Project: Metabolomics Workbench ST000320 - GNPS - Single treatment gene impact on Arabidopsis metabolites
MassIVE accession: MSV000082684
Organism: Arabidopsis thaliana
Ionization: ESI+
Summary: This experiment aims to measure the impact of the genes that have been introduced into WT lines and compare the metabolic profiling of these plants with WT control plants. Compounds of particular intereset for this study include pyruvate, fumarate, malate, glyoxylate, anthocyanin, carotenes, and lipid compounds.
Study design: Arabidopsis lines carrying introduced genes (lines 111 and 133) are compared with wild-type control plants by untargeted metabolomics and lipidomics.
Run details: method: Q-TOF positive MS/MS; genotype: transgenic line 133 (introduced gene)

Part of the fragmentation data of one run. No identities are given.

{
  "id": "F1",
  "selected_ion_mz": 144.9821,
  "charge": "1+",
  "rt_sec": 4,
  "peaks": {"62.929": 100, "62.969": 8, "78.051": 12, "103.950": 21, "128.034": 16, "128.087": 5}
}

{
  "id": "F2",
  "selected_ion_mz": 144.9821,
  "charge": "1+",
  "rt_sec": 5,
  "peaks": {"62.930": 100, "62.950": 15, "62.973": 7, "63.008": 4, "103.955": 5, "117.857": 4}
}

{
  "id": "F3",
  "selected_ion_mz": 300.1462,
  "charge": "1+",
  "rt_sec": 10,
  "peaks": {"50.991": 7, "72.033": 8, "89.094": 7, "93.061": 28, "93.093": 12, "120.077": 6, "144.089": 6, "162.120": 6, "265.895": 6, "283.099": 7, "285.276": 7, "300.144": 100}
}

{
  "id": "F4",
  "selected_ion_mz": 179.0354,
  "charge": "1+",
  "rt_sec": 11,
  "peaks": {"44.047": 41, "44.072": 19, "50.983": 9, "62.930": 37, "100.084": 16, "103.953": 30, "103.987": 10, "117.038": 64, "120.978": 100, "121.030": 13, "148.046": 9, "155.098": 13}
}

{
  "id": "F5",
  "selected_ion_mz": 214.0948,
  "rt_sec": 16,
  "peaks": {"43.019": 100, "43.064": 9, "47.051": 9, "92.879": 7, "93.960": 11, "106.061": 16, "106.095": 19, "107.010": 15, "143.072": 9, "150.038": 23, "157.070": 10}
}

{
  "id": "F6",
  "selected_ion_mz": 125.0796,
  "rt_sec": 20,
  "peaks": {"42.035": 12, "42.048": 7, "55.060": 26, "80.052": 20, "80.070": 9, "83.058": 7, "84.045": 100, "84.074": 12, "84.110": 7, "108.050": 20}
}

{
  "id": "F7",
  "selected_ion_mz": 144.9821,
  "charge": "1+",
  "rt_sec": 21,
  "peaks": {"42.037": 7, "44.049": 31, "46.007": 7, "46.019": 5, "59.893": 8, "62.931": 100, "62.973": 9, "63.004": 8, "100.914": 4, "103.959": 16, "104.048": 6, "104.093": 3}
}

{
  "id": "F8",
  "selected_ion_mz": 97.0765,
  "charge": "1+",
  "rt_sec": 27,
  "peaks": {"51.053": 6, "66.995": 6, "80.050": 25, "97.078": 100}
}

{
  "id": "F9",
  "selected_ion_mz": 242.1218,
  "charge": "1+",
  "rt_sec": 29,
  "peaks": {"80.050": 17, "93.055": 41, "93.082": 11, "106.066": 100, "131.072": 11, "151.040": 5, "168.038": 21, "186.999": 6, "242.123": 50}
}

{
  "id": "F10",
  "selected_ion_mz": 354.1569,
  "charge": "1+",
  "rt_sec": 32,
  "peaks": {"103.039": 27, "136.048": 8, "163.031": 8, "171.926": 8, "175.048": 13, "177.055": 16, "179.070": 8, "203.075": 7, "204.078": 16, "207.062": 9, "249.078": 100, "250.071": 10, "251.096": 25, "308.146": 10}
}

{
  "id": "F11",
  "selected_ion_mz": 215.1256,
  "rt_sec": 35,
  "peaks": {"62.954": 12, "72.083": 32, "79.959": 28, "149.076": 17, "157.084": 100, "171.985": 15, "177.942": 14}
}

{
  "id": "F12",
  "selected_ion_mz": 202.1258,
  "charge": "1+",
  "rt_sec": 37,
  "peaks": {"44.050": 100, "44.070": 22, "55.054": 74, "58.067": 86, "67.055": 37, "69.072": 44, "82.060": 75, "94.007": 12, "96.074": 14, "105.063": 22, "105.084": 16, "111.040": 25, "111.100": 11, "112.120": 20}
}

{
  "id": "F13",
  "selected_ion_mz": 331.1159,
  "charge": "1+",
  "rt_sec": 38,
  "peaks": {"93.957": 28, "105.068": 39, "119.047": 17, "128.059": 48, "143.091": 20, "165.102": 18, "187.040": 18, "217.924": 13, "231.055": 100, "231.087": 28, "239.008": 21, "239.044": 13, "241.074": 34, "290.081": 38}
}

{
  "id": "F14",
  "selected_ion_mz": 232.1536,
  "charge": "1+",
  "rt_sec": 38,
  "peaks": {"45.034": 100, "55.054": 52, "62.088": 39, "83.083": 63, "83.115": 17, "88.040": 79, "89.057": 61, "113.027": 10, "155.052": 26, "192.010": 17}
}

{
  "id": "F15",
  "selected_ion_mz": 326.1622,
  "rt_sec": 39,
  "peaks": {"92.053": 55, "98.988": 39, "105.068": 100, "115.027": 23, "128.057": 17, "133.098": 75, "143.088": 54, "145.061": 24, "161.095": 36, "171.082": 27, "189.088": 58, "196.108": 52, "231.097": 24, "243.112": 18}
}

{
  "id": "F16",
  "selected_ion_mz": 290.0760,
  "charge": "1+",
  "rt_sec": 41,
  "peaks": {"59.058": 11, "71.059": 41, "71.080": 12, "107.986": 37, "121.913": 30, "132.981": 100, "151.124": 28, "166.972": 17, "167.971": 12, "181.168": 15, "190.064": 17, "203.991": 12, "247.032": 74, "249.050": 44}
}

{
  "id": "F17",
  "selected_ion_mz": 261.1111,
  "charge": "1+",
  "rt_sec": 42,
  "peaks": {"83.094": 7, "97.964": 28, "163.125": 100, "163.195": 18, "187.846": 8, "192.224": 7, "219.113": 7, "257.136": 8}
}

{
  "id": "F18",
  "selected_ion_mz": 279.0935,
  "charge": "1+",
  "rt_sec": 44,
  "peaks": {"77.036": 9, "93.064": 13, "112.071": 5, "123.011": 11, "129.066": 7, "141.076": 4, "185.776": 4, "201.047": 100, "201.181": 3, "248.094": 4, "279.090": 79}
}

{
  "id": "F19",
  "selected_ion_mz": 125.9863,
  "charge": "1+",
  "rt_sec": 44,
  "peaks": {"40.969": 57, "42.035": 77, "42.051": 22, "42.068": 9, "43.030": 11, "84.963": 13, "93.996": 8, "97.072": 100, "98.122": 8}
}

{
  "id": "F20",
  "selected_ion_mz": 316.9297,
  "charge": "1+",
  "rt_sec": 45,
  "peaks": {"59.991": 4, "88.023": 100, "88.084": 5, "88.111": 4, "185.100": 5, "185.828": 5, "189.943": 16, "216.137": 27, "217.815": 4, "231.958": 5, "259.151": 5, "265.231": 5, "266.054": 4, "293.919": 6}
}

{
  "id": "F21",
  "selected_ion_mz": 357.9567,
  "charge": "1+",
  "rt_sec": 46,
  "peaks": {"88.022": 100, "91.899": 4, "231.102": 7, "316.925": 10}
}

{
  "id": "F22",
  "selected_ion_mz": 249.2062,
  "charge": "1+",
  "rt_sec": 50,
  "peaks": {"59.049": 100, "99.058": 7, "113.929": 9, "129.949": 6, "149.941": 6, "174.793": 47, "213.127": 7, "231.142": 15}
}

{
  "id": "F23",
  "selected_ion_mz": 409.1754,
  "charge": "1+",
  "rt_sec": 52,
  "peaks": {"69.046": 28, "79.982": 6, "147.024": 6, "187.054": 8, "190.817": 6, "199.134": 6, "272.995": 7, "283.201": 14, "295.743": 8, "312.084": 6, "370.177": 11, "392.205": 22, "392.263": 7, "409.176": 100}
}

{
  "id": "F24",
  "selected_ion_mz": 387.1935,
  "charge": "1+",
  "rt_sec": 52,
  "peaks": {"71.089": 26, "83.047": 4, "175.011": 100, "175.133": 5, "181.022": 5, "197.904": 6, "203.109": 6, "231.073": 27, "271.289": 4, "275.072": 6, "279.704": 4, "331.128": 31, "331.174": 11, "331.215": 5}
}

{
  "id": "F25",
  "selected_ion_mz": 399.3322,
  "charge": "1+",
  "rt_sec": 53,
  "peaks": {"59.061": 100, "61.015": 4, "92.051": 3, "95.081": 3, "100.111": 8, "117.978": 4, "142.014": 3, "185.903": 6, "190.151": 3, "310.315": 5, "315.931": 4, "367.145": 7, "375.914": 7, "395.804": 5}
}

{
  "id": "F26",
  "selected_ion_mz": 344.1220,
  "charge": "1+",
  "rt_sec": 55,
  "peaks": {"118.942": 58, "133.089": 28, "138.039": 19, "145.000": 19, "160.013": 13, "162.025": 12, "244.138": 10, "301.077": 73, "303.094": 100, "303.198": 9, "303.321": 9, "320.738": 9, "326.161": 11, "331.661": 20}
}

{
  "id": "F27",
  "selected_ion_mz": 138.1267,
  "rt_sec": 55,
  "peaks": {"42.910": 10, "79.055": 87, "81.063": 100, "93.077": 14, "108.099": 10}
}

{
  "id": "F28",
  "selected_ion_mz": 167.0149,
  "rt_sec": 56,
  "peaks": {"40.966": 23, "40.978": 9, "41.003": 5, "64.927": 10, "64.947": 7, "84.960": 100, "85.009": 4, "85.107": 4, "117.050": 18, "121.045": 6, "121.081": 4, "130.019": 4, "141.946": 4}
}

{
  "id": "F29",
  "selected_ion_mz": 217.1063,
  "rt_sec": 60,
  "peaks": {"43.036": 10, "52.067": 9, "65.026": 8, "74.997": 9, "108.034": 8, "111.092": 15, "127.159": 13, "149.090": 29, "157.041": 8, "158.091": 100}
}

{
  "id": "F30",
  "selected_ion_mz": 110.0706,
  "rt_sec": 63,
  "peaks": {"41.041": 91, "41.058": 37, "42.039": 53, "69.043": 100}
}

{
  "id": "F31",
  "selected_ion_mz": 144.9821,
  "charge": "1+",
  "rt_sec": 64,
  "peaks": {"62.928": 100, "62.968": 12, "77.041": 4, "97.893": 4, "103.957": 28}
}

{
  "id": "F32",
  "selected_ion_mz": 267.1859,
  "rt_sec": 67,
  "peaks": {"43.055": 55, "57.068": 19, "107.090": 17, "108.108": 3, "139.057": 5, "166.064": 100, "167.067": 8, "169.075": 4, "182.079": 24, "183.092": 72, "184.094": 4, "184.992": 6}
}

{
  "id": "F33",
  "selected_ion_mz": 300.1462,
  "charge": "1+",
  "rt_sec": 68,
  "peaks": {"45.034": 11, "46.032": 11, "79.910": 9, "103.065": 8, "106.067": 66, "109.058": 16, "126.879": 19, "126.907": 10, "177.143": 10, "205.820": 8, "213.765": 11, "264.120": 22, "288.703": 8, "300.147": 100}
}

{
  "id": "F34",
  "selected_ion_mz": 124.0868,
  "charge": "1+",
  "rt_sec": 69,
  "peaks": {"42.034": 72, "56.917": 7, "83.060": 82, "124.084": 100}
}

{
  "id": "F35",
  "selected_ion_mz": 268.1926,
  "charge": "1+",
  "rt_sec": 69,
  "peaks": {"43.055": 19, "84.879": 11, "166.059": 15, "167.075": 22, "167.816": 5, "183.098": 8, "183.156": 6, "184.096": 46, "197.097": 47, "211.129": 100, "211.244": 8, "212.056": 13, "253.160": 11, "253.234": 6}
}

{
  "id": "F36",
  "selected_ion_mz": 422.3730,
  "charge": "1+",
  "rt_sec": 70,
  "peaks": {"87.992": 24, "100.113": 100, "180.173": 11, "185.069": 16, "197.197": 47, "198.177": 33, "200.254": 9, "224.166": 13, "234.959": 10, "241.181": 10, "271.768": 10, "297.291": 60, "323.270": 79, "363.336": 8}
}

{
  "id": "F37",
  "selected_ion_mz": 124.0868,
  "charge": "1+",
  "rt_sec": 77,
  "peaks": {"42.037": 100, "69.102": 8, "124.089": 76}
}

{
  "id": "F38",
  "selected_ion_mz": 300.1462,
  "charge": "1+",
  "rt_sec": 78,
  "peaks": {"90.054": 8, "102.919": 8, "106.060": 100, "108.077": 52, "193.237": 12, "194.934": 9, "200.856": 8, "204.150": 12}
}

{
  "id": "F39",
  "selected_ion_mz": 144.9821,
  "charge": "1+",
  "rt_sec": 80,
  "peaks": {"43.023": 17, "62.930": 100, "62.968": 7, "86.032": 4, "103.958": 37, "105.057": 5, "109.131": 4, "113.136": 5}
}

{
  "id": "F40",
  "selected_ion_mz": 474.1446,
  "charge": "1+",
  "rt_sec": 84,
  "peaks": {"48.064": 12, "159.904": 12, "299.976": 11, "302.816": 19, "312.876": 11, "328.655": 33, "332.118": 12, "358.655": 17, "373.801": 14, "377.040": 24, "417.089": 100, "433.111": 97, "433.254": 19, "435.313": 65}
}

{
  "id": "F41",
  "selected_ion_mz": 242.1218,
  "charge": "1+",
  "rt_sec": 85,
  "peaks": {"84.873": 7, "106.064": 100, "106.097": 10, "116.951": 7, "122.971": 7, "196.086": 9, "201.086": 20, "202.847": 9, "214.086": 14, "235.883": 6}
}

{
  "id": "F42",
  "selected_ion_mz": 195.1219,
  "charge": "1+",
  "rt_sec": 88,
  "peaks": {"43.053": 59, "45.035": 9, "58.063": 23, "59.056": 8, "82.885": 20, "86.928": 10, "88.936": 80, "97.053": 8, "108.051": 35, "116.966": 100, "161.871": 8, "181.948": 8, "184.975": 8, "189.225": 9}
}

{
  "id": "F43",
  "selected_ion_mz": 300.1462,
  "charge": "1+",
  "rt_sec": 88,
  "peaks": {"43.019": 34, "66.035": 18, "83.087": 50, "106.066": 47, "106.108": 30, "122.068": 15, "136.999": 41, "147.022": 100, "159.099": 18, "163.006": 32, "212.198": 17, "212.229": 16, "243.039": 25, "251.087": 50}
}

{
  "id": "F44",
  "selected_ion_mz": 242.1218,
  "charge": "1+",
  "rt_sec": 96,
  "peaks": {"56.054": 23, "106.066": 100, "106.956": 11, "164.977": 11, "178.136": 9, "191.002": 10, "201.883": 8, "202.001": 22, "231.852": 8, "237.873": 8}
}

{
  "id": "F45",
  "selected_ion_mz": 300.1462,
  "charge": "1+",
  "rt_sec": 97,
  "peaks": {"45.036": 100, "45.060": 19, "81.032": 49, "89.061": 81, "106.063": 87, "106.099": 13, "168.061": 19, "187.176": 20, "217.088": 16, "217.170": 12, "236.092": 47, "248.922": 21, "282.129": 22, "282.183": 13}
}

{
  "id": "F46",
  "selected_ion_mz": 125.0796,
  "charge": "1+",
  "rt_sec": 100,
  "peaks": {"44.333": 17, "56.050": 14, "60.338": 15, "63.523": 27, "84.077": 100, "86.468": 14, "92.847": 18}
}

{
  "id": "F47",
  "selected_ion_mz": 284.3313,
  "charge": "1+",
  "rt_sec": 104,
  "peaks": {"57.052": 8, "71.084": 15, "72.952": 10, "87.912": 11, "101.879": 7, "157.024": 25, "157.052": 11, "187.115": 19, "204.167": 16, "209.129": 8, "251.930": 9, "265.324": 8, "267.161": 9, "284.335": 100}
}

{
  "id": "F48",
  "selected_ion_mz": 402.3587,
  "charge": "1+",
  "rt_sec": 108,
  "peaks": {"81.069": 5, "103.037": 7, "120.098": 11, "219.206": 8, "235.839": 4, "283.264": 100, "402.354": 22}
}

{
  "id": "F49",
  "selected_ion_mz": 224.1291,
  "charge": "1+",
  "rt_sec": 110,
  "peaks": {"40.048": 9, "73.067": 100, "73.097": 23, "75.072": 9, "77.039": 88, "79.053": 35, "79.073": 12, "93.066": 37, "93.087": 17, "119.047": 14, "140.867": 14, "165.063": 22}
}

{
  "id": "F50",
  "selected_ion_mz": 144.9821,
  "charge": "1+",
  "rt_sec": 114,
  "peaks": {"44.011": 43, "62.932": 100, "62.968": 7, "63.000": 5, "90.937": 8, "103.954": 21, "105.913": 5}
}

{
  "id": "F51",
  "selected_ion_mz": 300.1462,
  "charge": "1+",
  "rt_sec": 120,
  "peaks": {"49.939": 34, "60.062": 32, "89.057": 100, "101.041": 31, "106.085": 26, "193.788": 34, "216.782": 26, "221.219": 27, "224.882": 26, "232.855": 32, "266.326": 52}
}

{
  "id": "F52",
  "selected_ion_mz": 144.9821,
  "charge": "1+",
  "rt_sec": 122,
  "peaks": {"55.052": 4, "59.060": 23, "59.077": 5, "62.931": 100, "62.965": 12, "113.015": 5}
}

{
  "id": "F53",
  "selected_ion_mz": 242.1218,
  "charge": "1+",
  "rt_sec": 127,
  "peaks": {"44.009": 12, "70.930": 10, "93.061": 90, "96.958": 24, "106.063": 100, "128.133": 11, "132.864": 15, "165.805": 17, "218.884": 12}
}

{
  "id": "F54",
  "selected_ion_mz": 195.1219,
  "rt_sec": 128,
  "peaks": {"45.035": 100, "95.063": 59, "116.970": 67, "135.049": 35, "139.947": 16, "161.915": 20, "190.944": 42}
}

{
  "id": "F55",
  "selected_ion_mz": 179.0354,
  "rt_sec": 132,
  "peaks": {"65.009": 17, "79.957": 41, "79.989": 9, "111.092": 10, "111.130": 8, "120.979": 42, "151.119": 100}
}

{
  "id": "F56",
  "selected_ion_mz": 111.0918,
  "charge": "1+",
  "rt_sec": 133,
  "peaks": {"56.051": 35, "69.044": 42, "81.043": 31, "96.067": 100}
}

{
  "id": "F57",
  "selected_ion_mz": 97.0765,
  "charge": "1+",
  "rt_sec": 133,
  "peaks": {"42.032": 68, "42.062": 10, "45.923": 13, "46.020": 11, "56.052": 100, "74.025": 20, "74.042": 9, "85.040": 10, "88.997": 9, "97.073": 79}
}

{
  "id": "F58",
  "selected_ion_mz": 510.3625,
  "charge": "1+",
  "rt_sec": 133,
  "peaks": {"89.069": 21, "92.027": 6, "104.106": 100, "184.067": 30, "184.125": 11, "275.339": 7, "359.326": 20, "363.927": 6, "383.436": 6, "400.068": 6, "449.179": 11, "482.065": 7, "500.712": 7, "510.365": 7}
}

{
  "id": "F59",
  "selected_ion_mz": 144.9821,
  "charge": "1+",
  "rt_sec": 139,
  "peaks": {"49.997": 29, "62.929": 100, "62.954": 23, "103.956": 29, "112.152": 13, "112.973": 8}
}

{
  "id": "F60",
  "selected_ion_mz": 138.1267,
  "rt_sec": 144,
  "peaks": {"67.944": 11, "80.049": 22, "81.870": 19, "82.067": 100, "90.111": 10, "91.047": 42, "91.095": 16, "120.090": 42}
}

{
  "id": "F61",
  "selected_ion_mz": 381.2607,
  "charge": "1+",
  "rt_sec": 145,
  "peaks": {"59.060": 33, "122.839": 9, "134.067": 23, "134.098": 13, "174.054": 10, "269.124": 30, "269.164": 12, "278.210": 22, "300.194": 10, "317.065": 8, "368.375": 9, "371.008": 9, "374.901": 9, "381.262": 100}
}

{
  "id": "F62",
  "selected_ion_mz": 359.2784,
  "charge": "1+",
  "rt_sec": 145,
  "peaks": {"55.052": 33, "59.051": 67, "69.036": 43, "71.082": 100, "95.882": 10, "101.056": 28, "111.037": 34, "137.823": 20, "139.011": 20, "155.073": 11, "202.945": 12, "240.886": 12, "302.218": 12, "313.247": 17}
}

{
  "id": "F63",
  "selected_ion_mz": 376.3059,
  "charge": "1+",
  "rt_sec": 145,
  "peaks": {"45.036": 11, "57.066": 31, "71.085": 17, "83.051": 19, "83.081": 6, "101.059": 100, "111.043": 93, "111.104": 5, "129.054": 10, "153.093": 24, "155.073": 25, "173.082": 29, "272.992": 6, "285.195": 10}
}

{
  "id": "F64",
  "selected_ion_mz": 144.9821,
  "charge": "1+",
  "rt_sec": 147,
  "peaks": {"59.888": 3, "62.929": 100, "62.968": 10, "75.926": 4, "100.027": 6, "103.956": 32, "134.045": 4}
}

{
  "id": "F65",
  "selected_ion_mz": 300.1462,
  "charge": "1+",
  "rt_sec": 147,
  "peaks": {"62.064": 25, "88.040": 11, "89.057": 30, "95.072": 9, "106.064": 100, "144.842": 6, "168.042": 7, "176.799": 9, "185.186": 7, "204.111": 29, "208.060": 17, "208.085": 7, "252.836": 17, "264.112": 10}
}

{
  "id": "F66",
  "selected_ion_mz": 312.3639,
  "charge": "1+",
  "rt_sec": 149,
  "peaks": {"57.957": 8, "59.061": 40, "60.079": 17, "115.120": 5, "170.104": 6, "242.234": 5, "262.125": 13, "291.874": 5, "305.172": 6, "312.366": 100}
}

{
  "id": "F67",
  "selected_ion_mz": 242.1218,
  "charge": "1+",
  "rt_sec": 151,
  "peaks": {"79.014": 10, "88.111": 10, "106.064": 100, "133.980": 11, "145.049": 32, "145.089": 14, "150.037": 12, "157.088": 16, "176.100": 10, "214.086": 22, "214.127": 12, "238.042": 12}
}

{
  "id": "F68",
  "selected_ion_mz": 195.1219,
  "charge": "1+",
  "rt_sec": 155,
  "peaks": {"45.035": 24, "56.050": 18, "78.088": 9, "106.950": 8, "114.953": 33, "116.965": 100, "117.928": 7, "136.055": 14, "136.079": 9, "171.847": 6, "179.197": 9}
}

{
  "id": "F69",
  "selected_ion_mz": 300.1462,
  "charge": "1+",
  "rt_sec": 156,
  "peaks": {"45.032": 28, "45.049": 10, "57.068": 50, "62.057": 27, "62.071": 13, "87.062": 37, "87.116": 8, "106.061": 21, "147.025": 12, "154.053": 7, "191.906": 7, "259.221": 7, "286.898": 8, "300.147": 100}
}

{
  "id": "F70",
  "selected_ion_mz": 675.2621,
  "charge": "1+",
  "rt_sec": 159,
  "peaks": {"117.092": 10, "139.090": 11, "141.105": 4, "230.882": 4, "372.409": 4, "409.906": 9, "409.950": 6, "410.719": 4, "486.063": 5, "532.712": 6, "538.545": 11, "593.543": 5, "634.446": 4, "675.258": 100}
}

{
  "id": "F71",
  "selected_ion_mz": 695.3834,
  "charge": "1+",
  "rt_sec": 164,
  "peaks": {"59.062": 24, "113.847": 2, "116.052": 3, "223.111": 2, "306.828": 2, "340.022": 2, "350.919": 2, "463.147": 2, "465.889": 4, "514.062": 2, "562.640": 2, "617.416": 2, "662.823": 2, "695.386": 100}
}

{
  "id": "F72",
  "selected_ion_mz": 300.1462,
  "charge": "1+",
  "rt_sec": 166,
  "peaks": {"40.006": 24, "42.070": 21, "45.039": 28, "85.069": 13, "108.865": 12, "186.055": 15, "236.089": 91, "236.135": 15, "241.931": 10, "249.057": 9, "256.264": 12, "269.097": 9, "282.841": 11, "300.144": 100}
}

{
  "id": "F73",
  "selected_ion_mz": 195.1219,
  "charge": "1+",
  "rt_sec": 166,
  "peaks": {"43.054": 90, "45.036": 30, "45.050": 15, "73.105": 17, "88.932": 24, "116.970": 100, "117.124": 12, "122.945": 7, "126.964": 7, "130.924": 12, "135.057": 17, "136.084": 47, "151.884": 8, "169.927": 7}
}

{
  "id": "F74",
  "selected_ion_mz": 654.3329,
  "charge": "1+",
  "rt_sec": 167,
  "peaks": {"136.866": 5, "202.866": 5, "306.051": 8, "311.080": 5, "486.592": 5, "525.197": 20, "546.791": 6, "581.241": 100, "581.328": 8, "581.461": 5, "585.016": 5, "637.293": 90, "637.412": 8, "639.191": 5}
}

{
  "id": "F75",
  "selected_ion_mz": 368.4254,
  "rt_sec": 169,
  "peaks": {"69.047": 56, "77.054": 100, "156.035": 52, "195.970": 58, "201.141": 56, "235.915": 78, "236.997": 61, "365.705": 56, "365.892": 56}
}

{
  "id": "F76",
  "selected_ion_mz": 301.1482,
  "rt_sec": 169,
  "peaks": {"80.045": 100, "89.052": 56, "91.016": 10, "106.069": 63, "107.072": 52, "123.118": 10, "126.087": 10, "282.144": 22, "283.137": 23, "290.266": 10}
}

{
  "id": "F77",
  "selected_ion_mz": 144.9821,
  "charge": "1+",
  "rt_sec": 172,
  "peaks": {"48.945": 5, "62.929": 12, "86.060": 32, "86.082": 20, "103.956": 100, "103.983": 25, "104.011": 14, "105.045": 9}
}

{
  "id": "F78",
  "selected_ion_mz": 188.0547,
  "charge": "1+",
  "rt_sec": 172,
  "peaks": {"57.927": 4, "58.018": 7, "68.038": 6, "77.036": 32, "91.061": 11, "93.055": 100, "93.107": 8, "106.065": 90, "121.106": 5, "132.038": 12, "152.030": 40, "159.836": 11, "170.045": 28, "170.144": 6}
}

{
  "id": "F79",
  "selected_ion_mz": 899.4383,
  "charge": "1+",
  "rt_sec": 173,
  "peaks": {"88.096": 80, "184.858": 39, "245.968": 96, "309.816": 46, "335.223": 44, "488.529": 45, "534.870": 43, "609.866": 40, "644.732": 45, "720.911": 58, "827.687": 100, "827.752": 47, "848.430": 54, "848.991": 45}
}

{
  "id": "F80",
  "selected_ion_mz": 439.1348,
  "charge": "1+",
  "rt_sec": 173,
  "peaks": {"55.060": 11, "59.988": 82, "116.046": 42, "133.090": 19, "158.860": 16, "172.116": 100, "172.163": 16, "227.205": 13, "238.272": 13, "267.013": 14, "271.156": 16, "331.965": 19, "421.227": 43, "439.140": 12}
}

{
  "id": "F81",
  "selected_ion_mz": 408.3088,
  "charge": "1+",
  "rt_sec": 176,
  "peaks": {"81.018": 100, "81.058": 7, "94.027": 31, "94.053": 5, "95.035": 6, "108.041": 10, "122.056": 7, "136.077": 7, "150.093": 10, "151.100": 6, "178.120": 8, "192.132": 12, "250.174": 30, "266.177": 8}
}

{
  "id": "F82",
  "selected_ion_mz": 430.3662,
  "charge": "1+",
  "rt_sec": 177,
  "peaks": {"45.046": 100, "46.043": 8, "46.946": 7, "81.069": 5, "87.039": 19, "104.065": 12, "151.934": 10, "232.117": 7, "283.259": 10, "308.744": 6, "311.293": 13, "377.220": 7, "383.413": 6, "417.449": 4}
}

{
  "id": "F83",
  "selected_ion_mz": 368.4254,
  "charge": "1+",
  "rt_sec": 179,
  "peaks": {"71.086": 30, "81.086": 3, "169.808": 3, "180.885": 4, "182.972": 3, "186.030": 3, "208.133": 3, "230.011": 4, "273.716": 3, "293.288": 3, "305.221": 4, "336.183": 15, "337.333": 3, "368.424": 100}
}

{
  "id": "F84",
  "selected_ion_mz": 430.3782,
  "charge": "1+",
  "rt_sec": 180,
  "peaks": {"45.046": 60, "59.959": 9, "73.061": 14, "75.990": 8, "178.024": 10, "198.105": 8, "204.084": 26, "242.251": 27, "246.789": 8, "309.925": 9, "311.293": 100, "311.373": 17, "332.289": 11, "353.797": 9}
}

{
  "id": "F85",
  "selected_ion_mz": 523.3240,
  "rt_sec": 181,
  "peaks": {"59.060": 15, "73.050": 39, "89.062": 9, "130.911": 9, "139.974": 8, "251.176": 18, "262.720": 8, "290.266": 12, "304.871": 15, "403.273": 60, "408.259": 10, "463.293": 30, "463.339": 11, "523.331": 100}
}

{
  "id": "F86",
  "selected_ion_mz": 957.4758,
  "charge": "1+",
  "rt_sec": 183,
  "peaks": {"99.969": 48, "223.823": 36, "228.115": 36, "281.198": 46, "377.040": 43, "413.797": 39, "477.539": 37, "489.728": 39, "522.480": 49, "659.219": 36, "668.691": 52, "688.210": 43, "787.742": 52, "943.852": 100}
}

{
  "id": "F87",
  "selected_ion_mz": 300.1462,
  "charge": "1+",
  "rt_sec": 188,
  "peaks": {"57.030": 14, "78.032": 15, "85.031": 24, "92.916": 8, "93.062": 39, "93.083": 13, "106.065": 100, "106.100": 20, "188.193": 10, "215.153": 7, "224.280": 7, "249.877": 8, "282.136": 30, "287.728": 7}
}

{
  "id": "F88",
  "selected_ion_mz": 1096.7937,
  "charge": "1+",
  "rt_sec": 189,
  "peaks": {"72.012": 34, "188.011": 20, "214.808": 24, "226.952": 51, "230.128": 31, "326.179": 29, "330.387": 20, "489.552": 20, "497.540": 24, "677.470": 21, "819.149": 20, "828.573": 25, "906.160": 100, "1041.791": 24}
}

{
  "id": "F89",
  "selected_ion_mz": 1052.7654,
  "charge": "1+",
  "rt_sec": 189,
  "peaks": {"90.985": 29, "225.253": 29, "279.804": 18, "353.205": 34, "357.320": 14, "408.676": 38, "422.042": 18, "806.831": 17, "842.613": 13, "916.718": 28, "1035.740": 46, "1035.848": 18, "1042.355": 14, "1052.762": 100}
}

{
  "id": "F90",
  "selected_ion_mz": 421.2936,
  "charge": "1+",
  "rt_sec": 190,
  "peaks": {"43.017": 19, "55.056": 12, "57.034": 18, "80.952": 22, "90.975": 20, "101.090": 14, "107.085": 19, "151.894": 17, "196.991": 15, "280.919": 13, "339.310": 24, "397.796": 13, "419.345": 41, "421.289": 100}
}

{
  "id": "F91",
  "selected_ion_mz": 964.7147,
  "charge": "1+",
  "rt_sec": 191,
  "peaks": {"53.911": 8, "89.065": 27, "117.092": 15, "133.082": 14, "232.213": 12, "265.177": 7, "313.293": 35, "329.833": 9, "429.246": 9, "443.269": 35, "550.850": 8, "894.029": 13, "947.696": 56, "964.712": 100}
}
